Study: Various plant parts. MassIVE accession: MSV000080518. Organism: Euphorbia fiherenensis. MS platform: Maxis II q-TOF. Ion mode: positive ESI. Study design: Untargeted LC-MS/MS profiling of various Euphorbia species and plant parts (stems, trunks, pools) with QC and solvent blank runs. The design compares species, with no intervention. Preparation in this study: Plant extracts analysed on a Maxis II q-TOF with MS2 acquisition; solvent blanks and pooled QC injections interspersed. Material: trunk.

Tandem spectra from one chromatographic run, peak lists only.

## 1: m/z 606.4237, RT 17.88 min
Dominant, >60%:
219.172; 563.221
Major, 25-60%:
115.086; 351.295; 537.529
Minor, 5-25%:
113.077; 415.170; 590.365; 341.329; 114.066; 282.281; 207.174; 261.179; 201.164; 564.228; 568.452; 407.384; 409.379; 121.077; 124.085; 98.102; 221.206

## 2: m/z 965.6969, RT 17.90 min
Dominant, >60%:
418.186
Major, 25-60%:
492.260; 604.385; 474.249
Minor, 5-25%:
419.188; 605.386; 436.195; 493.260; 965.705; 716.511; 475.250; 400.175; 548.320; 776.532; 717.514
Trace, <5%:
888.653; 530.313; 777.530; 534.270; 372.180; 420.192; 606.385

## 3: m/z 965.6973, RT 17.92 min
Dominant, >60%:
418.186
Major, 25-60%:
604.385; 492.260; 474.250
Minor, 5-25%:
419.189; 605.391; 436.197; 493.264; 716.509; 965.702; 475.250; 776.533; 400.176; 548.321; 888.653
Trace, <5%:
534.278; 717.508; 530.309; 777.535; 420.195; 889.666; 606.395

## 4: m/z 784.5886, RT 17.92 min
Dominant, >60%:
353.160; 297.097
Major, 25-60%:
279.086; 595.422
Minor, 5-25%:
354.162; 465.285; 409.222; 235.097; 596.425; 298.100; 336.143; 280.090; 410.222; 207.101; 521.347; 707.545; 466.287
Trace, <5%:
525.308; 522.347; 651.486; 337.148; 392.207

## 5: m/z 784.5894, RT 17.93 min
Dominant, >60%:
353.160; 297.097
Major, 25-60%:
279.086; 595.423
Minor, 5-25%:
354.162; 409.222; 465.286; 596.425; 298.100; 235.096; 336.144; 280.089; 521.347; 707.547; 410.223; 207.101; 483.296; 651.485; 525.307; 466.289
Trace, <5%:
522.346; 337.148

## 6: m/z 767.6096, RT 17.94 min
Dominant, >60%:
322.129; 396.201
Major, 25-60%:
508.330; 278.139; 378.191; 340.139
Minor, 5-25%:
323.132; 397.204; 452.265; 509.332; 334.201; 564.386; 379.197; 620.457; 276.121; 304.117; 341.141
Trace, <5%:
250.141; 621.455; 294.132; 232.130; 565.395

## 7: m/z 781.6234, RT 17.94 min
Dominant, >60%:
353.160; 297.097
Major, 25-60%:
336.144; 279.086; 595.423
Minor, 5-25%:
392.208; 409.223; 410.219; 465.287; 522.343; 337.147; 235.096; 354.157; 521.347; 707.546; 290.138
Trace, <5%:
483.297; 246.149; 207.102; 634.472; 393.212; 523.349

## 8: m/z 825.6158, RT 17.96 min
Dominant, >60%:
825.622
Minor, 5-25%:
664.626; 325.095; 823.659; 379.136
Trace, <5%:
437.222; 307.078; 646.621; 665.630; 455.220; 823.575; 255.232; 297.095; 336.141; 822.670; 554.491; 397.223; 165.166; 247.235; 155.103; 551.490; 646.686

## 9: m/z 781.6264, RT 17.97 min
Dominant, >60%:
353.160; 297.097
Major, 25-60%:
336.145; 279.086; 595.423
Minor, 5-25%:
392.207; 409.223; 410.218; 522.342; 465.285; 483.296; 337.147; 354.157; 235.096; 707.548; 290.140; 207.101; 393.210; 521.345; 246.149
Trace, <5%:
523.347; 334.128

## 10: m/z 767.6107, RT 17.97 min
Dominant, >60%:
322.128; 396.202
Major, 25-60%:
508.328; 378.191; 278.137
Minor, 5-25%:
340.138; 323.131; 509.330; 397.204; 620.451; 452.265; 379.196; 304.117; 564.386; 334.203; 279.142; 276.120; 250.141; 294.136
Trace, <5%:
621.455; 341.145; 610.468

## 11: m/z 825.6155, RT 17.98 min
Dominant, >60%:
825.621; 664.626
Major, 25-60%:
665.629
Minor, 5-25%:
325.090; 646.616; 666.632; 307.079; 823.666
Trace, <5%:
822.655; 647.627; 282.275; 437.219; 679.480; 326.100; 353.161; 567.349; 297.093; 263.090; 121.106; 279.082

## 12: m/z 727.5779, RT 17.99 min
Dominant, >60%:
727.584
Major, 25-60%:
241.069
Minor, 5-25%:
297.129; 189.160; 427.388; 409.381; 145.101; 455.334; 233.179; 162.136; 203.180; 99.083; 645.887; 259.241; 175.169; 195.065; 547.612; 258.284; 473.850; 250.204; 185.079; 217.198

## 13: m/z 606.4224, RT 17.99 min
Dominant, >60%:
219.175
Major, 25-60%:
564.233; 205.123; 563.233; 175.143
Minor, 5-25%:
415.175; 163.113; 259.166; 421.148; 409.373; 453.249; 109.103; 337.285; 149.057; 263.155; 471.241; 177.176; 97.079; 311.264; 571.406; 416.178; 174.123

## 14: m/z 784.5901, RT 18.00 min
Dominant, >60%:
353.160; 297.097
Major, 25-60%:
279.086; 595.422
Minor, 5-25%:
354.163; 409.223; 465.285; 298.100; 596.426; 483.295; 336.143; 707.547; 207.101; 235.096; 280.090; 410.222; 261.075; 466.288; 337.146
Trace, <5%:
708.550; 392.206; 651.483

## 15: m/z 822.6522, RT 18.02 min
Dominant, >60%:
822.657
Major, 25-60%:
664.621; 325.091
Minor, 5-25%:
820.652; 307.076; 646.625; 567.350; 679.466; 336.153
Trace, <5%:
434.256; 679.485; 282.277; 455.217; 522.339; 409.386; 279.088; 410.376; 166.126; 153.142; 437.215; 392.200; 595.419

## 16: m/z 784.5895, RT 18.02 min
Dominant, >60%:
353.159; 297.096
Major, 25-60%:
279.086; 595.422
Minor, 5-25%:
354.162; 465.285; 409.222; 596.426; 483.295; 298.100; 707.547; 336.143; 280.089; 466.287; 207.101; 410.221; 235.095; 261.074; 708.549
Trace, <5%:
337.147; 392.206; 335.149

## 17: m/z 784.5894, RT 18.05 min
Dominant, >60%:
353.159; 297.097
Major, 25-60%:
279.086; 595.421; 465.284
Minor, 5-25%:
409.221; 354.161; 596.424; 298.099; 483.295; 707.546; 336.144; 280.089; 410.222; 466.287; 651.482; 261.075; 207.100; 708.549; 235.096
Trace, <5%:
233.080; 521.346

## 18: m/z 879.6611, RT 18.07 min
Dominant, >60%:
448.232; 392.169
Major, 25-60%:
374.160; 690.493
Minor, 5-25%:
449.235; 504.293; 578.369; 560.357; 879.666; 691.497; 393.173; 802.616; 375.164; 803.624; 505.297; 720.655; 579.370; 561.360; 466.243
Trace, <5%:
692.504; 430.220; 616.418

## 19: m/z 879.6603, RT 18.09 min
Dominant, >60%:
448.232; 392.169
Major, 25-60%:
374.158; 690.492
Minor, 5-25%:
449.234; 879.666; 504.292; 691.495; 560.358; 578.367; 393.173; 802.621; 375.162; 505.299; 720.650; 803.620; 579.376; 466.242
Trace, <5%:
561.363; 616.417; 450.235; 692.497

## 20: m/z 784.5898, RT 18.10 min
Dominant, >60%:
297.095; 353.158
Major, 25-60%:
279.085; 595.420; 409.220; 465.283
Minor, 5-25%:
354.161; 298.098; 707.544; 596.422; 336.143; 483.294; 410.221; 708.548; 280.088; 466.286; 261.074; 651.481; 521.346
Trace, <5%:
233.080; 337.146; 335.145

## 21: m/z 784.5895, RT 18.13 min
Dominant, >60%:
297.095
Major, 25-60%:
353.158; 279.085; 409.221; 595.419; 465.282
Minor, 5-25%:
707.543; 298.099; 596.420; 708.547; 354.160; 410.222; 483.294; 466.285; 651.480; 521.343; 336.142; 280.087; 261.074; 233.079; 335.148; 251.090

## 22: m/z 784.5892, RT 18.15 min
Dominant, >60%:
297.095
Major, 25-60%:
279.085; 353.158; 409.220; 595.419; 465.283
Minor, 5-25%:
707.544; 298.098; 596.422; 708.547; 354.161; 410.222; 483.292; 466.286; 280.087; 521.346; 233.080; 261.073; 251.089
Trace, <5%:
335.146; 651.480; 336.145

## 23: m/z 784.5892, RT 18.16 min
Dominant, >60%:
297.095; 353.158
Major, 25-60%:
279.084; 595.419; 465.283; 409.220
Minor, 5-25%:
707.544; 298.098; 596.422; 354.161; 483.293; 708.548; 466.286; 280.087; 410.222; 521.346; 251.089; 233.079; 335.147; 371.168
Trace, <5%:
261.074; 651.482

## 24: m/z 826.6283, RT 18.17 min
Dominant, >60%:
325.090
Major, 25-60%:
307.078
Minor, 5-25%:
437.215; 679.477; 567.351; 326.093; 455.227; 343.100; 826.624; 680.478; 263.089; 279.086; 568.350
Trace, <5%:
664.621; 308.082; 438.221; 261.072; 549.338; 456.226; 235.096; 327.095; 665.625

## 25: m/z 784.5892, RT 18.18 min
Dominant, >60%:
297.095; 353.158
Major, 25-60%:
279.084; 595.419; 409.220; 465.283
Minor, 5-25%:
707.542; 596.422; 298.098; 354.161; 483.292; 708.545; 410.223; 466.284; 280.087; 521.344; 651.484; 233.079; 371.167
Trace, <5%:
251.090; 335.146; 261.074

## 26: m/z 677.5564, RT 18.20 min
Dominant, >60%:
409.380
Major, 25-60%:
191.178; 95.087; 109.103; 149.131
Minor, 5-25%:
410.385; 217.192; 205.195; 177.163; 163.146; 395.364; 137.132; 175.148; 203.176; 147.115; 135.119; 219.206; 663.456; 81.070; 219.142; 201.160; 107.083

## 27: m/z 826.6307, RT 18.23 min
Dominant, >60%:
325.090
Major, 25-60%:
307.079
Minor, 5-25%:
437.216; 679.477; 326.094; 567.351; 455.227; 343.098; 680.482; 279.084; 308.083
Trace, <5%:
263.090; 826.621; 568.362; 235.096; 549.338; 809.615; 261.073; 438.218; 456.227; 289.070; 327.094

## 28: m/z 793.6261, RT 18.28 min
Dominant, >60%:
348.143
Major, 25-60%:
404.206; 422.215; 534.342
Minor, 5-25%:
181.048; 349.146; 366.153; 258.147; 646.465; 535.344; 405.208; 423.221; 478.280; 302.135; 304.152; 590.402
Trace, <5%:
460.269; 776.598; 330.130; 647.468; 182.051; 367.154

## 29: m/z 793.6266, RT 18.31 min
Dominant, >60%:
348.143
Major, 25-60%:
404.205; 422.216; 534.341
Minor, 5-25%:
181.048; 349.146; 405.209; 258.148; 366.154; 535.345; 423.218; 478.280; 646.470; 590.404; 304.151; 302.136
Trace, <5%:
460.265; 330.131; 647.469; 776.598; 591.406; 256.132

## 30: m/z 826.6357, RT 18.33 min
Dominant, >60%:
325.090
Major, 25-60%:
307.079
Minor, 5-25%:
437.215; 326.094; 679.476; 567.351; 455.225; 343.100; 263.088
Trace, <5%:
680.482; 438.219; 568.356; 279.084; 549.341; 456.229; 308.084; 235.097; 261.073; 791.599; 297.093; 809.620; 327.096

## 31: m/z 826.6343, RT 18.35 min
Dominant, >60%:
325.091
Minor, 5-25%:
307.080; 437.215; 567.352; 679.475; 326.095; 455.227; 343.102; 438.219; 680.482
Trace, <5%:
568.351; 308.081; 263.091; 549.341; 279.087; 791.610; 456.228; 261.073; 809.613; 297.093; 235.096; 144.113

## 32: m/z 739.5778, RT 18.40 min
Dominant, >60%:
409.379; 191.177
Major, 25-60%:
410.385; 259.241; 739.586; 309.126; 425.383; 257.223
Minor, 5-25%:
353.194; 423.409; 328.231; 271.239; 135.115; 124.123; 109.101; 163.146; 330.253; 173.132; 231.216; 737.561; 189.163; 203.179

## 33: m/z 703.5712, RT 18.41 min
Dominant, >60%:
409.381
Major, 25-60%:
253.071; 117.091; 254.073; 175.132
Minor, 5-25%:
255.073; 205.194; 233.176; 329.148; 291.218; 183.053; 203.179; 177.163; 219.210; 231.209; 350.155; 349.264; 191.176; 304.155; 440.277; 181.049; 137.131

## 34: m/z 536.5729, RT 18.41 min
Dominant, >60%:
536.576
Minor, 5-25%:
299.305; 281.293; 282.278
Trace, <5%:
300.306; 283.282; 299.351; 475.400; 517.434; 253.262; 282.332; 121.100; 97.106; 95.085

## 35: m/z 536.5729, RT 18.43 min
Dominant, >60%:
536.576
Minor, 5-25%:
299.303; 281.293
Trace, <5%:
282.278; 300.306; 521.529; 283.281; 521.486

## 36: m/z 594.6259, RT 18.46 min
Dominant, >60%:
536.576
Minor, 5-25%:
327.339; 537.583; 310.321; 327.332; 279.158; 193.119; 309.322; 229.196; 229.184; 229.175; 409.367; 109.101; 229.205; 323.325; 447.162; 321.284; 577.617; 508.851; 592.600; 164.153; 137.132

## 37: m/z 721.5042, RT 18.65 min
Dominant, >60%:
721.506
Major, 25-60%:
663.451
Minor, 5-25%:
664.454; 607.390
Trace, <5%:
608.394; 551.326; 409.379; 552.325; 495.265; 664.523; 191.179; 607.477

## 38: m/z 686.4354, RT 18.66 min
Dominant, >60%:
686.437
Major, 25-60%:
666.462; 667.466
Minor, 5-25%:
610.403; 666.549; 611.394; 668.464
Trace, <5%:
553.339; 609.393; 204.181; 133.088; 203.183; 554.332; 109.099; 411.390; 410.388; 123.115; 408.375; 667.602; 409.379; 259.236; 135.115

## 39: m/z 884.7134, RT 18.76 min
Dominant, >60%:
722.664
Major, 25-60%:
723.667
Minor, 5-25%:
724.669; 197.080; 704.648; 884.713; 494.564
Trace, <5%:
198.083; 280.262; 705.653; 262.253; 725.665; 149.131; 135.116; 245.224; 686.637; 199.083; 495.566; 263.238; 298.273; 466.424; 109.100

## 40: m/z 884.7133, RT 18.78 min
Dominant, >60%:
722.663
Major, 25-60%:
723.666
Minor, 5-25%:
724.669; 197.079; 884.716; 704.653
Trace, <5%:
494.561; 198.083; 705.656; 280.260; 495.566; 149.130; 109.101; 199.083; 135.117; 177.167; 262.247; 251.122; 723.799

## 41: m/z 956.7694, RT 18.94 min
Dominant, >60%:
776.710
Major, 25-60%:
777.712; 758.699
Minor, 5-25%:
759.701; 778.714; 379.100; 938.757
Trace, <5%:
939.761; 261.219; 453.169; 278.246; 279.230; 397.110; 565.298; 435.162; 243.210; 760.705; 380.102; 779.719; 954.702; 522.488; 740.687

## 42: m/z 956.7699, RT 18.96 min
Dominant, >60%:
776.709
Major, 25-60%:
777.713
Minor, 5-25%:
758.699; 778.714; 759.701; 938.757
Trace, <5%:
379.098; 939.764; 261.219; 278.246; 453.172; 279.229; 760.701; 954.695; 779.717; 397.110; 296.255; 243.208; 380.102; 435.163; 565.294; 480.473

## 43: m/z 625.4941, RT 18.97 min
Dominant, >60%:
407.363; 201.125; 229.192; 219.137
Major, 25-60%:
107.085; 408.369; 409.383; 109.102; 177.161; 123.117; 241.194; 135.115
Minor, 5-25%:
173.131; 231.209; 189.161; 625.495; 187.145; 227.177; 95.086; 191.175; 159.079; 175.146

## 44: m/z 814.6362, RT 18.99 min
Dominant, >60%:
369.152
Major, 25-60%:
313.089; 555.350; 295.079; 611.409
Minor, 5-25%:
499.288; 425.213; 370.154; 667.475; 387.162; 443.225; 481.277; 367.136; 267.083; 556.350; 249.076; 723.534; 341.157; 612.418; 314.093; 351.144; 323.145

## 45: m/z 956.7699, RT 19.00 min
Dominant, >60%:
776.710
Major, 25-60%:
777.712
Minor, 5-25%:
758.700; 379.099; 778.715; 759.701; 453.173; 938.757
Trace, <5%:
565.302; 435.165; 380.103; 397.108; 954.711; 794.722; 261.218; 939.766; 454.173; 509.236; 278.245; 760.706; 333.091; 279.231

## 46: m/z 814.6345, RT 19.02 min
Dominant, >60%:
369.151
Major, 25-60%:
313.090; 555.349; 295.078
Minor, 5-25%:
667.474; 611.407; 370.153; 425.213; 499.289; 387.161; 443.224; 481.281; 723.531; 323.148; 341.157; 556.351; 267.082; 314.092; 668.481; 612.417; 500.290; 426.216

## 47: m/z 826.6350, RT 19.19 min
Dominant, >60%:
381.153
Major, 25-60%:
437.215; 307.080; 567.352; 325.089
Minor, 5-25%:
382.156; 666.641; 455.227; 679.474; 283.079; 568.358; 263.091; 623.415; 438.218; 285.097; 493.279; 279.085; 680.481
Trace, <5%:
511.288; 267.087; 809.615; 335.152

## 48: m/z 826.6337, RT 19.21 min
Dominant, >60%:
381.154
Major, 25-60%:
325.090; 437.217; 307.081; 567.353
Minor, 5-25%:
382.157; 666.639; 455.228; 679.476; 568.356; 623.416; 493.277; 283.080; 263.089; 438.218; 279.087; 285.096; 667.641; 511.287; 308.083
Trace, <5%:
267.086; 680.479

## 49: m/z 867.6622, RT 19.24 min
Dominant, >60%:
867.667
Minor, 5-25%:
366.118
Trace, <5%:
365.193; 608.378; 851.644; 496.246; 720.496; 381.146; 519.353; 233.179; 200.205; 481.265; 407.312; 609.412; 367.142; 720.567; 409.383; 437.216; 720.587; 203.175; 201.107; 117.090

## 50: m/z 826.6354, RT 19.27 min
Dominant, >60%:
381.154
Major, 25-60%:
325.090; 567.352; 437.215; 307.080
Minor, 5-25%:
382.157; 679.478; 285.096; 623.415; 455.225; 568.355; 493.279; 438.219; 263.090; 283.079; 267.085; 511.290; 680.482; 809.609; 624.415; 279.085; 326.093

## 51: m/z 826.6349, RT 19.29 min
Dominant, >60%:
381.154
Major, 25-60%:
325.091; 307.080; 567.352; 437.216
Minor, 5-25%:
382.157; 285.095; 455.225; 679.477; 623.415; 283.079; 568.355; 263.090; 493.280; 438.218; 267.085; 279.085; 511.289; 397.221; 326.093; 680.481
Trace, <5%:
624.418

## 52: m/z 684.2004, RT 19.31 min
Dominant, >60%:
429.089
Major, 25-60%:
684.203; 355.069; 430.088; 239.094; 409.382; 359.028
Minor, 5-25%:
431.086; 356.070; 299.060; 225.041; 221.083; 410.384; 295.101; 191.178; 167.055; 357.066; 360.027; 271.240; 240.094; 149.044; 257.224

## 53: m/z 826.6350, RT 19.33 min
Dominant, >60%:
381.154
Major, 25-60%:
325.091; 307.080; 567.352; 437.216
Minor, 5-25%:
285.095; 382.156; 623.415; 455.227; 679.478; 493.279; 263.091; 568.355; 511.290; 326.095; 279.085; 397.222; 438.220; 624.420; 735.541; 267.086; 308.082

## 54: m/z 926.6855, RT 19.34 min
Dominant, >60%:
323.112
Major, 25-60%:
453.248; 380.170; 565.373
Minor, 5-25%:
341.121; 324.115; 381.173; 737.519; 362.158; 495.259; 435.238; 492.294; 305.100; 454.250; 566.375; 849.644; 926.683; 677.499; 493.295; 383.133; 625.396; 738.524

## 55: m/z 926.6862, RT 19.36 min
Dominant, >60%:
323.112
Major, 25-60%:
380.169; 453.248; 565.373
Minor, 5-25%:
362.158; 341.122; 324.114; 381.173; 737.521; 492.295; 435.237; 495.258; 566.377; 305.101; 849.641; 363.162; 454.248; 383.133; 493.298; 677.494; 738.523; 926.692

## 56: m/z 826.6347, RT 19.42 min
Dominant, >60%:
381.154; 325.091
Major, 25-60%:
567.352; 307.080; 623.417
Minor, 5-25%:
679.478; 437.217; 285.096; 382.157; 397.221; 511.290; 493.279; 283.080; 639.484; 455.227; 265.068; 267.085; 395.205; 399.164; 568.356; 735.540; 624.419

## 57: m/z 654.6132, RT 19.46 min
Dominant, >60%:
409.382
Major, 25-60%:
410.384; 191.177
Minor, 5-25%:
137.131; 271.241; 149.132; 203.178; 257.224; 109.101; 177.161; 205.195; 217.193; 259.238; 135.114; 163.147; 189.162; 95.085; 245.226; 123.116; 285.256; 151.149; 231.211

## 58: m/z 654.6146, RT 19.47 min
Dominant, >60%:
409.382
Major, 25-60%:
410.384; 191.177
Minor, 5-25%:
257.224; 137.131; 149.131; 203.178; 271.239; 109.101; 177.164; 205.195; 135.117; 189.161; 259.238; 217.194; 163.148; 285.254; 95.086; 245.224; 123.117; 219.207; 175.147

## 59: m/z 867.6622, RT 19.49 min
Dominant, >60%:
867.667
Minor, 5-25%:
365.192
Trace, <5%:
608.383; 608.392; 445.305; 848.706; 409.387; 191.177; 410.387; 113.132; 495.331; 496.250; 121.103; 232.062; 95.086; 117.092; 156.110; 719.551; 686.642; 202.094; 262.250; 446.303

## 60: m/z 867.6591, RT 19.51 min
Dominant, >60%:
867.663
Minor, 5-25%:
365.195
Trace, <5%:
608.383; 848.695; 409.385; 687.648; 113.130; 445.306; 496.260; 686.654; 384.126; 262.249; 203.180; 299.267; 609.385; 607.447; 410.377; 497.252; 495.334; 851.647; 704.655; 95.089

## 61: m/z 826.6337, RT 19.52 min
Dominant, >60%:
381.154; 325.091
Major, 25-60%:
623.416; 567.352; 307.079; 511.289
Minor, 5-25%:
437.217; 679.478; 382.156; 493.279; 735.540; 399.163; 455.227; 624.418; 326.095; 568.355; 680.480; 736.542; 512.293; 279.085; 263.091; 353.162

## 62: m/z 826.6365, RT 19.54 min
Dominant, >60%:
381.153; 325.090
Major, 25-60%:
623.415; 511.289; 567.351; 307.081
Minor, 5-25%:
437.216; 382.158; 735.539; 679.477; 493.280; 624.420; 326.094; 399.163; 455.226; 736.545; 680.483; 512.291; 568.355; 279.087
Trace, <5%:
353.157; 809.611

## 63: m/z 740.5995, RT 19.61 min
Dominant, >60%:
257.064; 239.053
Major, 25-60%:
369.189
Minor, 5-25%:
481.314; 258.067; 593.439; 370.192; 241.069; 240.057; 221.043; 149.059; 482.316; 259.080
Trace, <5%:
594.445; 177.055; 723.575; 371.203; 351.179; 113.133; 195.063; 483.327; 724.575
